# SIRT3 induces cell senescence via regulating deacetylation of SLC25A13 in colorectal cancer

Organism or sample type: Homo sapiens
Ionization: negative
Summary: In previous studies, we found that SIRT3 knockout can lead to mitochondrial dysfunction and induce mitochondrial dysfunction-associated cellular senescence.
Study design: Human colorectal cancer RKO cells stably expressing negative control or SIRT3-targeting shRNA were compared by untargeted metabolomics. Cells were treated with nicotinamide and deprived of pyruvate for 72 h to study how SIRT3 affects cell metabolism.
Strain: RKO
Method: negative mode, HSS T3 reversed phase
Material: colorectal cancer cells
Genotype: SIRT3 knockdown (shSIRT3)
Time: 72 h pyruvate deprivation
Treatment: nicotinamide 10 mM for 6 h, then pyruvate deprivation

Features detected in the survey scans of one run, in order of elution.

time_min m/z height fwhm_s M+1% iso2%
4.41 196.8928 1.8e5 60 - -
4.41 208.9338 1.7e5 81 - -
4.42 157.8612 2.5e5 55 - -
4.44 258.9147 2.6e5 63 - -
4.44 229.9358 2.4e5 84 - -
4.44 201.8005 2.3e5 42 - -
4.46 197.8063 2.1e6 52 - -
4.46 195.8092 1.7e6 51 - -
4.46 122.0228 1.1e6 51 - -
4.46 511.7902 5.1e5 63 - -
4.46 223.8985 2.9e5 82 - -
4.46 197.8882 2.9e5 74 - -
4.48 205.8381 1.3e6 55 - -
4.48 207.8352 1.2e6 56 - -
4.48 190.0705 1.2e6 21 10 -
4.49 225.8959 1.1e6 67 - -
4.49 161.0437 1.1e6 43 - -
4.49 199.8978 2.7e5 64 - -
4.51 96.9677 1.9e6 51 - -
4.51 197.9008 6.8e5 67 - -
4.51 435.1173 6.3e5 20 17 -
4.51 146.9641 4.8e5 71 - -
4.51 245.8935 2.7e5 59 - -
4.51 297.8258 2.1e5 63 - -
4.51 171.0046 1.7e5 78 - -
4.53 215.8670 9.8e5 57 - -
4.53 123.9445 6.9e5 87 - -
4.53 189.8689 1.7e5 60 - -
4.54 627.0833 5.0e5 15 23 -
4.58 299.9178 2.1e5 62 - -
4.59 318.0751 2.2e6 17 - -
4.59 134.8928 2.1e5 76 - -
4.61 213.8695 2.0e5 75 - -
4.63 227.8930 4.0e5 65 - -
4.64 102.9468 2.3e5 238 - -
4.66 242.8862 2.2e5 58 - -
4.68 103.9183 1.1e6 45 - -
4.69 248.9206 3.8e5 238 - -
4.71 146.9367 1.0e6 232 - -
4.71 189.9299 4.6e5 249 - -
4.71 331.0436 3.1e5 73 - -
4.71 232.8573 2.0e5 58 - -
4.73 214.8785 1.2e6 79 - -
4.75 260.0223 2.2e5 24 - -
4.76 115.0130 1.8e5 57 - -
4.78 134.0453 1.7e6 8 - -
4.78 221.9014 7.7e5 78 - -
4.78 241.8977 7.5e5 61 - -
4.78 207.9171 6.1e5 86 - -
4.78 236.9285 2.8e5 71 - -
4.78 312.1075 2.1e5 32 - -
4.78 349.8667 2.0e5 69 - -
4.78 311.8506 1.9e5 74 - -
4.80 307.8546 1.0e6 74 - -
4.80 194.9227 5.2e5 240 - -
4.80 235.1187 2.8e5 19 - -
4.80 211.8725 2.8e5 78 - -
4.80 324.8576 1.7e5 74 - -
4.83 243.8981 5.3e5 58 - -
4.86 125.0337 1.4e6 22 - -
4.88 216.8752 4.2e5 66 - -
4.88 588.0726 2.9e5 159 - -
4.91 218.0655 8.9e5 18 - -
4.91 336.8572 2.6e5 74 - -
4.93 236.0775 1.9e5 18 - -
4.95 101.0225 1.9e6 40 - -
4.95 224.9074 3.3e5 58 - -
4.95 188.9315 3.0e5 83 - -
5.13 118.8978 1.7e5 83 - -
5.15 752.0954 2.1e5 19 - -
5.15 96.8365 1.7e5 13 - -
5.17 91.0018 1.3e6 5 - -
5.17 131.0331 9.0e5 18 - -
5.17 99.0433 2.2e5 74 - -
5.17 360.0700 2.1e5 31 - -
5.19 698.0759 2.1e5 18 - -
5.20 541.0551 3.5e5 19 24 -
5.20 348.0421 2.6e5 32 - -
5.20 725.0952 2.4e5 23 - -
5.22 636.6202 1.9e5 6 - -
5.24 162.0213 1.7e5 20 - -
5.25 540.0515 1.8e6 24 - -
5.25 807.0219 1.9e5 20 - -
5.27 347.0383 2.0e6 61 - -
5.27 101.0225 1.9e6 13 - -
5.27 134.0453 1.8e6 24 - -
5.32 103.9183 8.6e5 8 - -
5.36 96.9677 1.5e6 4 - -
5.37 134.0453 1.7e6 6 - -
5.37 214.0706 2.0e5 31 - -
5.41 121.0276 1.7e6 43 - -
5.41 142.0491 9.6e5 133 - -
5.42 127.0130 1.6e6 340 - -
5.42 96.9677 1.5e6 8 - -
5.42 91.0018 1.5e6 5 - -
5.42 122.0228 1.1e6 12 - -
5.42 131.0331 9.1e5 33 - -
5.42 163.0231 2.1e5 234 - -
5.42 172.0962 2.1e5 54 - -
5.46 362.0493 2.2e6 60 - -
5.46 134.0453 1.6e6 4 - -
5.46 103.9183 7.9e5 9 - -
5.46 706.0640 5.8e5 18 35 -
5.46 96.8357 2.8e5 7 - -
5.46 160.0056 2.8e5 23 - -
5.47 650.0933 2.9e5 16 51 -
5.47 944.1741 2.6e5 10 - -
5.47 370.0546 2.5e5 16 - -
5.47 636.6000 1.7e5 13 - -
5.49 668.0639 5.0e5 19 - -
5.49 635.5993 1.9e5 9 - -
5.49 93.0327 1.7e5 89 - -
5.51 322.0700 1.6e6 14 11 -
5.51 354.0598 1.2e6 15 10 -
5.51 304.0595 1.1e6 15 - -
5.51 664.5575 5.8e5 13 - -
5.51 305.0436 5.2e5 11 - -
5.51 662.0581 3.3e5 17 41 -
5.51 336.0494 2.8e5 17 - -
5.51 288.0825 2.7e5 14 - -
5.51 363.0533 2.5e5 57 - -
5.51 321.0619 2.4e5 14 - -
5.51 630.1150 2.1e5 11 - -
5.51 732.0418 1.7e5 25 - -
5.52 637.5976 2.0e6 12 61 -
5.52 669.0568 7.4e5 20 27 24
5.52 649.0906 5.6e5 18 - -
5.52 917.2169 5.5e5 8 72 -
5.52 665.5573 4.1e5 13 55 33
5.52 305.0852 4.0e5 12 - -
5.52 648.5894 3.5e5 7 50 -
5.52 337.0430 2.9e5 25 15 -
5.52 700.0299 2.8e5 26 - -
5.52 944.6757 2.6e5 7 72 -
5.52 971.1330 2.6e5 8 75 -
5.52 152.7868 2.4e5 14 - -
5.52 290.0982 2.0e5 15 - -
5.52 272.0877 2.0e5 16 - -
5.52 611.6307 1.8e5 9 - -
5.52 696.0368 1.7e5 17 46 -
5.54 709.1169 3.1e5 20 37 -
5.54 663.0612 2.4e5 16 54 -
5.54 781.9868 1.9e5 13 - -
5.56 701.0376 2.1e5 23 - -
5.58 660.0582 1.9e5 13 - -
5.63 96.9677 1.5e6 10 - -
5.69 162.8373 2.6e5 41 - -
5.71 214.8785 9.8e5 109 - -
5.71 103.9183 9.4e5 9 - -
5.71 187.8593 6.7e5 60 - -
5.73 189.8564 4.5e5 25 - -
5.75 96.9677 1.6e6 9 - -
5.75 262.1285 4.3e5 43 15 -
5.76 103.9183 1.0e6 8 - -
5.81 222.8284 3.0e5 100 - -
5.83 197.8063 1.3e6 29 - -
5.83 199.8034 6.2e5 29 - -
5.85 195.8092 1.0e6 31 - -
5.93 103.9183 1.1e6 6 - -
5.93 209.9174 2.2e5 135 - -
5.95 178.9761 2.7e5 127 - -
6.00 134.0453 1.8e6 33 - -
6.00 129.0174 8.1e5 41 - -
6.00 192.0320 2.0e5 25 - -
6.03 103.9183 1.1e6 13 - -
6.03 376.0648 2.2e5 34 - -
6.05 127.0382 1.9e5 245 - -
6.10 143.0695 2.6e5 250 - -
6.15 92.9271 2.0e5 239 - -
6.17 101.0225 1.9e6 45 - -
6.17 345.0785 1.0e6 18 10 -
6.17 350.0704 3.2e5 17 - -
6.17 430.0132 2.6e5 15 - -
6.17 380.9998 2.4e5 18 - -
6.17 565.1738 2.0e5 11 - -
6.19 372.0781 5.3e5 18 14 -
6.19 382.0077 4.4e5 17 18 -
6.19 283.0800 2.2e5 17 - -
6.19 423.0109 1.8e5 18 - -
6.20 318.0595 1.7e5 17 - -
6.22 427.0048 5.0e5 19 - -
6.22 160.0597 4.3e5 38 - -
6.22 150.0400 2.4e5 24 - -
6.24 134.0453 1.9e6 5 - -
6.25 177.0210 1.8e5 25 - -
6.29 256.0927 1.8e5 18 - -
6.31 224.8255 2.7e5 101 - -
6.36 321.0479 2.1e6 74 12 -
6.41 89.9238 3.0e5 148 - -
6.41 482.0291 2.7e5 17 - -
6.41 85.0276 1.7e5 203 - -
6.44 399.1075 6.0e5 22 12 -
6.44 483.0368 1.7e5 16 - -
6.46 90.9316 5.3e5 239 - -
6.46 446.1082 2.8e5 16 - -
6.49 134.0453 1.9e6 17 - -
6.54 362.8739 4.6e5 242 - -
6.54 146.9215 2.1e5 150 - -
6.58 265.0399 1.7e5 28 - -
6.59 101.0225 2.0e6 20 - -
6.61 103.9183 1.1e6 27 - -
6.63 353.9277 3.2e5 22 - -
6.63 378.9495 1.9e5 22 - -
6.64 371.9882 9.7e5 29 15 -
6.64 351.9308 4.6e5 26 - -
6.64 257.0767 2.0e5 38 - -
6.64 388.9784 1.8e5 32 - -
6.66 367.9937 1.8e5 22 - -
6.66 239.9019 1.7e5 103 - -
6.68 290.0619 8.5e5 39 13 -
6.68 274.0751 6.9e5 31 17 -
6.68 389.9044 2.4e5 24 - -
6.68 387.9074 2.2e5 29 - -
6.69 263.0428 5.3e5 30 - -
6.69 361.9596 3.6e5 31 - -
6.69 119.0331 3.4e5 33 - -
6.69 237.0867 2.0e5 15 - -
6.71 214.0706 1.7e5 27 - -
6.73 242.0657 2.2e6 26 11 -
6.73 243.8981 9.4e5 101 - -
6.73 245.8935 3.7e5 100 - -
6.76 134.0453 1.9e6 10 - -
6.76 192.9272 1.2e6 242 - -
6.78 324.8575 2.1e5 111 - -
6.80 99.9239 4.6e5 240 - -
6.85 134.0453 1.9e6 7 - -
6.85 80.9150 2.5e5 242 - -
6.85 208.9338 1.8e5 152 - -
6.98 101.0225 2.0e6 9 - -
6.98 103.9183 1.3e6 18 - -
6.98 224.9199 6.1e5 141 - -
7.00 252.9150 7.5e5 147 - -
7.00 411.0713 3.6e5 64 - -
7.00 823.1504 1.8e5 53 - -
7.02 157.0852 1.8e5 239 - -
7.05 214.8909 1.8e5 105 - -
7.05 324.8443 1.8e5 107 - -
7.07 104.9261 2.8e5 149 - -
7.07 105.9340 2.7e5 239 - -
7.08 309.8550 5.7e5 147 - -
7.10 352.8523 7.1e5 148 9 -
7.12 101.0225 2.1e6 8 - -
7.12 134.0453 1.9e6 16 - -
7.12 378.0961 1.8e6 27 15 5
7.12 241.8976 1.0e6 102 - -
7.12 129.0174 9.2e5 55 - -
7.12 216.8751 3.1e5 109 - -
7.12 232.8573 2.3e5 101 - -
7.12 209.0652 1.9e5 115 - -
7.12 234.8544 1.7e5 71 - -
7.14 242.8862 3.1e5 102 - -
7.17 231.8935 4.8e5 147 - -
7.17 188.9112 3.2e5 146 - -
7.19 274.8577 2.6e5 128 - -
7.19 311.8505 2.2e5 107 - -
7.20 338.8575 2.7e5 149 - -
7.29 205.9343 4.2e5 238 - -
7.29 145.0851 1.9e5 240 - -
7.31 101.0225 2.1e6 20 - -
7.31 224.9074 3.2e5 124 - -
7.32 131.0331 1.0e6 114 - -
7.32 129.0174 8.0e5 39 - -
7.34 145.9288 1.7e5 149 - -
7.36 112.0497 1.8e5 165 - -
7.41 171.1009 2.6e5 241 - -
7.42 200.9637 6.7e5 20 - -
7.42 260.9150 3.3e5 22 - -
7.42 375.8417 2.4e5 28 - -
7.42 164.9553 1.9e5 34 - -
7.44 258.9147 6.1e5 22 - -
7.44 299.9178 5.3e5 24 16 -
7.44 180.9714 3.2e5 14 - -
7.44 179.9346 3.0e5 143 - -
7.44 326.9018 2.8e5 15 - -
7.44 156.9736 2.8e5 21 - -
7.44 275.9173 2.7e5 23 - -
7.44 303.9122 2.4e5 26 - -
7.44 371.8994 2.4e5 15 - -
7.44 420.8394 2.1e5 24 - -
7.44 328.9023 1.9e5 12 - -
7.44 292.9076 1.8e5 21 - -
7.46 146.9641 1.7e6 10 - -
7.46 197.8882 2.3e5 146 - -
7.47 129.9739 6.4e5 18 - -
7.47 134.8632 2.6e5 18 - -
7.47 416.8448 2.3e5 21 - -
7.49 132.8660 5.7e5 17 - -
7.49 102.9549 2.5e5 38 - -
7.51 362.1014 3.3e5 29 16 -
7.58 87.9234 3.6e5 149 - -
7.63 243.8982 5.8e5 32 - -
7.64 101.0225 2.0e6 27 - -
7.68 245.8935 1.9e5 29 - -
7.69 78.9572 1.3e6 34 - -
7.69 146.0440 5.2e5 21 - -
7.69 153.0539 3.8e5 205 - -
7.69 214.0471 2.9e5 19 - -
7.71 241.8907 3.7e5 30 - -
7.71 131.0695 2.3e5 252 - -
7.73 115.0382 6.0e5 512 - -
7.73 159.0281 2.2e5 241 - -
7.74 186.9633 1.8e5 26 - -
7.76 196.8928 2.1e5 29 - -
7.78 195.8092 2.2e6 24 - -
7.78 122.8922 4.4e5 143 - -
7.78 160.8401 3.5e5 27 - -
7.78 159.8582 1.9e5 25 - -
7.80 162.8372 3.4e5 25 - -
7.80 171.0046 2.6e5 25 - -
7.80 224.8255 2.5e5 27 - -
7.80 199.8978 2.3e5 145 - -
7.81 189.8689 2.1e5 27 - -
7.81 219.8611 1.9e5 25 - -
7.85 122.0228 1.1e6 8 - -
7.85 129.0174 9.0e5 7 6 -
7.85 201.1116 1.8e5 186 - -
7.86 201.8005 3.1e5 24 - -
7.88 205.8381 1.9e6 26 - -
7.88 207.8352 1.7e6 27 - -
7.88 199.8034 1.4e6 24 - -
7.88 197.9008 6.9e5 145 - -
7.88 209.8323 5.9e5 27 - -
7.88 187.8719 3.0e5 88 - -
7.88 157.8612 2.9e5 28 - -
7.88 324.8969 1.8e5 146 - -
7.88 193.8140 1.7e5 19 - -
7.90 308.0974 1.9e5 130 - -
7.93 129.0174 9.0e5 5 - -
7.93 90.9904 2.9e5 35 - -
7.96 215.8670 1.4e6 27 - -
7.96 225.8959 1.3e6 33 - -
7.96 146.9367 7.9e5 8 - -
7.96 89.9894 7.3e5 144 - -
7.96 88.9879 4.0e5 5 - -
7.96 222.8284 2.7e5 28 - -
7.96 232.9014 2.0e5 127 - -
7.96 88.9897 1.8e5 13 - -
7.96 89.0244 1.8e5 7 - -
7.98 217.8641 8.5e5 43 - -
7.98 118.0490 2.3e5 82 - -
8.00 178.0493 2.2e5 140 - -
8.02 103.9183 1.0e6 5 - -
8.03 233.9292 6.1e5 153 - -
8.03 411.0102 4.5e5 10 - -
8.03 227.8930 3.9e5 143 - -
8.03 158.0441 1.9e5 40 - -
8.05 631.9357 7.6e5 5 41 -
8.05 302.0648 4.3e5 16 - -
8.05 88.9890 2.5e5 15 - -
8.07 606.0722 9.9e5 7 - -
8.07 329.0835 6.7e5 5 - -
8.08 328.0440 2.2e6 6 - -
8.08 655.1689 1.9e6 3 - -
8.08 478.0548 9.5e5 4 - -
8.08 191.0180 8.3e5 4 - -
8.08 483.2192 7.9e5 3 - -
8.08 666.0943 6.7e5 4 - -
8.08 477.1641 6.0e5 4 - -
8.08 465.5577 5.1e5 4 - -
8.08 461.0714 4.9e5 4 - -
8.08 418.0910 4.8e5 10 - -
8.08 558.0622 4.7e5 4 - -
8.08 485.5612 4.3e5 4 - -
8.08 438.1166 3.9e5 4 - -
8.08 684.1041 3.4e5 3 - -
8.08 280.0673 3.3e5 5 - -
8.08 373.0981 3.1e5 3 - -
8.08 118.9967 2.4e5 3 - -
8.08 272.0879 2.3e5 3 - -
8.08 205.0338 2.2e5 15 - -
8.09 303.0489 2.1e6 5 - -
8.09 117.0174 2.1e6 338 - -
8.09 363.0334 2.0e6 4 - -
8.09 803.2312 2.0e6 3 - -
8.09 743.1842 1.9e6 5 27 -
8.09 346.0540 1.8e6 4 - -
8.09 645.1400 1.7e6 4 24 -
8.09 586.1399 1.7e6 4 26 43
8.09 640.1578 1.6e6 3 - -
8.09 321.0477 1.5e6 5 - -
8.09 642.0825 1.4e6 4 14 -
8.09 610.1134 1.4e6 4 - -
8.09 479.0892 1.4e6 4 - -
8.09 729.2669 1.3e6 4 - -
8.09 271.0671 1.3e6 3 - -
8.09 313.0776 1.3e6 4 - -
8.09 615.1183 1.2e6 3 - -
8.09 664.1152 1.2e6 5 40 -
8.09 613.1578 1.2e6 4 - -
8.09 497.0999 1.2e6 4 - -
8.09 373.0622 1.2e6 3 - -
8.09 651.0945 1.2e6 4 - -
8.09 507.1380 1.1e6 4 - -
8.09 243.0610 1.1e6 5 - -
8.09 519.1571 1.1e6 3 - -
8.09 337.0428 1.0e6 4 - -
8.09 628.0672 1.0e6 5 - -
8.09 467.0897 1.0e6 3 - -
8.09 298.0779 1.0e6 3 - -
8.09 634.1044 9.9e5 4 - -
